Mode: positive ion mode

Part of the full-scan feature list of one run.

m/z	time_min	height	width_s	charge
282.295	14.95	1.5e2	6	-
621.300	15.10	5.3e1	8	-
622.309	15.12	3.8e1	6	-
182.972	15.13	6.0e1	34	-
133.984	15.13	4.4e1	10	-
243.901	15.15	6.4e1	12	-
182.974	15.20	5.7e1	76	-
138.988	15.22	6.1e1	43	-
111.025	15.25	1.5e2	6	-
112.024	15.25	7.6e1	4	-
337.292	15.25	5.4e1	11	-
101.016	15.30	4.3e1	35	-
115.972	15.35	1.3e2	43	-
117.968	15.35	5.7e1	30	-
371.121	15.37	1.8e2	5	-
337.294	15.37	6.3e1	11	1
519.172	15.37	4.9e1	5	-
554.208	15.39	1.7e2	5	-
555.205	15.39	9.8e1	5	-
569.227	15.39	4.6e1	4	-
373.119	15.39	4.5e1	7	-
449.292	15.46	4.7e1	20	-
243.899	15.49	5.5e1	43	-
271.289	15.52	5.4e2	6	-
272.294	15.54	1.8e2	5	-
147.943	15.54	3.5e1	15	-
256.277	15.56	4.5e1	8	-
337.290	15.61	4.3e1	6	-
338.361	15.74	3.5e2	12	1
384.369	15.74	2.2e2	9	1
408.950	15.88	5.2e1	5	-
406.953	15.88	4.4e1	6	-
284.312	16.02	1.5e2	7	-
338.359	16.07	6.2e1	17	-
310.328	16.10	2.2e2	5	1
243.903	16.10	3.6e1	8	-
147.942	16.39	3.7e1	47	-
101.077	16.46	2.0e2	117	-
391.310	16.77	7.2e1	7	-
610.214	16.92	5.8e1	8	-
536.198	17.05	1.2e2	7	-
537.198	17.05	6.9e1	5	-
538.195	17.05	5.9e1	6	-
536.192	17.07	1.1e2	8	-
228.209	17.09	5.3e1	5	-
338.364	17.11	1.1e2	7	-
102.097	17.60	7.3e1	13	-
102.134	17.61	5.0e1	7	-
430.940	17.73	3.5e1	7	-
226.964	17.75	7.1e1	7	-
100.515	17.84	6.0e2	6	-
184.996	17.84	5.3e2	5	-
145.963	17.84	5.0e2	7	-
139.997	17.84	4.0e2	3	-
117.967	17.84	3.6e2	3	-
138.986	17.84	2.7e2	4	-
101.516	17.84	1.2e2	5	-
135.981	17.84	9.7e1	5	-
101.018	17.84	9.5e1	6	-
267.911	17.84	9.5e1	3	-
365.815	17.84	5.7e1	9	-
410.821	17.84	5.1e1	7	-
182.977	17.85	2.2e2	5	1
111.026	17.85	1.8e2	8	-
154.978	17.85	1.6e2	8	-
137.974	17.85	1.6e2	7	-
100.019	17.85	9.1e1	9	-
144.990	17.85	7.2e1	8	-
224.002	17.85	6.6e1	7	-
112.024	17.85	6.2e1	8	-
103.966	17.85	4.7e1	11	-
108.970	17.87	9.5e1	9	-
179.003	17.87	6.4e1	7	-
126.979	17.89	4.7e1	6	-
113.969	17.94	4.5e2	16	-
145.940	17.94	1.1e2	24	-
142.974	17.94	8.0e1	16	-
111.978	17.94	6.4e1	12	-
139.973	17.94	4.5e1	12	-
363.813	17.94	4.1e1	8	-
141.967	17.96	5.4e2	17	-
112.965	17.96	1.3e2	11	-
246.877	17.96	1.1e2	11	-
159.980	17.96	8.7e1	10	-
117.943	17.96	8.4e1	17	-
275.906	17.96	5.5e1	9	-
136.468	17.96	3.9e1	12	-
155.014	17.96	3.8e1	11	-
131.980	17.96	3.7e1	13	-
128.959	17.97	1.2e2	19	-
408.809	17.97	1.1e2	11	-
260.893	17.97	5.4e1	11	-
410.810	17.97	5.1e1	15	-
512.854	17.97	4.5e1	10	-
149.964	17.97	4.5e1	8	-
136.470	17.97	3.7e1	12	-
261.884	17.97	3.7e1	15	-
303.898	17.99	1.5e2	10	-
453.807	17.99	1.2e2	10	-
114.977	17.99	1.2e2	18	-
156.977	17.99	5.1e1	15	-
256.882	17.99	4.4e1	6	-
158.969	18.01	5.2e2	19	-
128.962	18.01	1.3e2	14	-
263.878	18.01	7.2e1	6	-
130.975	18.02	1.4e2	16	-
480.725	18.02	4.6e1	7	-
443.793	18.06	3.8e1	10	-
298.876	18.07	6.2e1	5	-
257.867	18.07	4.4e1	16	-
444.788	18.09	3.9e1	13	-
304.874	18.11	9.3e1	14	-
300.877	18.11	5.2e1	9	-
447.790	18.11	3.6e1	18	-
439.791	18.11	3.4e1	10	-
445.789	18.14	3.5e1	13	-
145.939	18.43	5.0e1	13	-
186.972	18.45	1.2e2	23	-
141.005	18.64	6.5e1	47	-
143.002	18.79	3.7e1	26	-
